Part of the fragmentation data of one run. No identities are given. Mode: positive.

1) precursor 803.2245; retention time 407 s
above 50% of base peak	383.330
10-50%	59.063,352.356,413.264,803.216

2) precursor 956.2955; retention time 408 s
above 50% of base peak	956.298
10-50%	352.356,383.329,413.266,803.220,803.539
below 10%	716.470,803.499

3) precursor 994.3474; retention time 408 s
above 50% of base peak	956.294
10-50%	413.265,994.344
below 10%	88.114,352.355,383.328,803.229,803.537

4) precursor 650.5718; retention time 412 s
above 50% of base peak	579.533
10-50%	88.112,149.027,650.565
below 10%	191.068

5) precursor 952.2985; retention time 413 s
above 50% of base peak	924.268
10-50%	355.069,371.100,429.088,445.121,889.232,952.300
below 10%	299.060,359.027,579.534,760.197

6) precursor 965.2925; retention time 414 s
above 50% of base peak	924.267,952.302,965.293
10-50%	59.062,371.102,429.090,445.121,760.195,889.227
below 10%	355.069,359.026,579.529

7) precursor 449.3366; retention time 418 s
above 50% of base peak	59.063
10-50%	149.023,391.283,436.340,449.336
below 10%	167.034,209.083,279.158

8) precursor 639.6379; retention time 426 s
above 50% of base peak	590.490,639.637
10-50%	88.113,264.267,534.523
below 10%	552.532

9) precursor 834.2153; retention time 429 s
above 50% of base peak	534.521
10-50%	264.268,516.510,552.533,653.653,834.221
below 10%	282.281,355.066,371.101,445.115,558.545

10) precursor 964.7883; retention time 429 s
above 50% of base peak	574.516
10-50%	413.265,534.523,552.533,964.791
below 10%	264.269,653.652,834.222

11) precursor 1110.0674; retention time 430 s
above 50% of base peak	558.543,1110.068
10-50%	534.524
below 10%	264.268,516.513,552.533,1104.060

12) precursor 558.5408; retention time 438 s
above 50% of base peak	515.412,537.393
10-50%	329.212,532.433,558.541
below 10%	143.016,537.530

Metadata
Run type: pooled QC
Dataset: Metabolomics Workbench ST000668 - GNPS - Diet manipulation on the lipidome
